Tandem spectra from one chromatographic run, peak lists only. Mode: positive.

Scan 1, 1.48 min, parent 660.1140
238.0394:112 246.0067:43 256.0502:58 264.0182:826 265.0216:40 282.0287:999 283.0318:47 300.0394:34 453.0613:844 454.0648:91 471.0715:48

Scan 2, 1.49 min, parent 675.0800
91.9258:54 91.9305:71 168.7975:48 226.0863:49 234.9931:55 248.9707:63 350.0340:68 352.0512:180 377.0239:81 378.0309:999 379.0361:115 380.0468:312 383.3759:56 396.0403:732 397.0454:86 398.0558:85 398.3870:62 423.0242:86 424.0364:492 425.0413:67 468.0300:61 469.0309:343

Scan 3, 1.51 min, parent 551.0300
66.0168:39 86.0973:27 100.0267:30 120.0812:52 215.0049:29 238.0396:125 256.0519:30 264.0185:869 282.0285:999 283.0312:66 383.2059:31 453.0594:616 454.0665:34

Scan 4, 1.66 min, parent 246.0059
69.0702:29 70.0656:29 72.0812:30 84.0807:33 86.0965:999 87.0997:29 104.0192:25 122.0483:24 147.1129:29 175.0291:24 192.0333:40 202.0177:37 210.0434:198 220.0285:254 236.0241:157 238.0393:522

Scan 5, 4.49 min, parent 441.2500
81.0701:40 86.0966:27 95.0856:32 109.1015:31 126.0222:92 127.0001:177 133.1011:35 147.1167:33 149.0961:70 151.0754:321 152.0791:29 177.0551:152 191.1068:102 209.1334:24 319.2238:187 337.2349:889 338.2396:94 355.2445:122 379.2444:32 397.2553:248 429.2374:34 441.2469:999

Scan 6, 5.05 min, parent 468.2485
65.9986:39 98.9907:42 107.0857:46 127.1457:47 133.9231:51 136.0755:76 145.9674:39 161.1320:51 164.0709:524 180.1020:228 275.2933:54 285.1613:65 343.1654:799 344.1731:999 344.7272:54 345.1757:53 356.2503:49 468.2469:364

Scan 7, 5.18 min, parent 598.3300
86.0967:74 162.0551:821 163.0584:53 180.1021:999 181.1057:259 182.1077:47 190.0500:332 208.0606:597 209.0644:37 304.1741:37 305.1802:52

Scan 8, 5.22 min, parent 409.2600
69.0704:53 95.0858:54 105.0701:58 345.1790:73 363.1842:119 409.2579:999

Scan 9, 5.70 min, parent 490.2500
96.9218:45 104.1073:233 174.9903:272 203.0212:78 275.9247:38 299.1307:47 357.2802:60 365.1490:41 373.1671:619 374.1711:47 375.1720:44 391.1778:223 411.1842:281 412.2014:51 413.1974:263 429.1940:999 430.2047:162 431.2123:211 447.2049:246 448.2081:91 449.2036:66 454.7930:48

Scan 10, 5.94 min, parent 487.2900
334.9167:34 445.1979:33 487.2869:999

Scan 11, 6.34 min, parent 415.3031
115.0367:343 145.0609:22 323.2549:8 397.3087:14 415.3037:999

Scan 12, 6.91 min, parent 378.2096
71.0859:26 123.0442:282 163.0953:30 229.7736:30 333.1526:65 335.1677:479 336.1702:46 337.1826:999 338.1856:114 353.1760:103 355.1936:627 356.2027:33 361.2759:154 378.2104:165

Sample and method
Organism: Mus musculus
Acquired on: Q Exactive
Study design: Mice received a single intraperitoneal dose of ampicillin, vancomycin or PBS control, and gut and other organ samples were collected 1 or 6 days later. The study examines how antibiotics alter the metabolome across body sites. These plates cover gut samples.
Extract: methanol-water (1:1)
Method: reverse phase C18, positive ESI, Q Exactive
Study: ABX 3D Mouse Plates 1-16
Tags: 3DMouse
Accession: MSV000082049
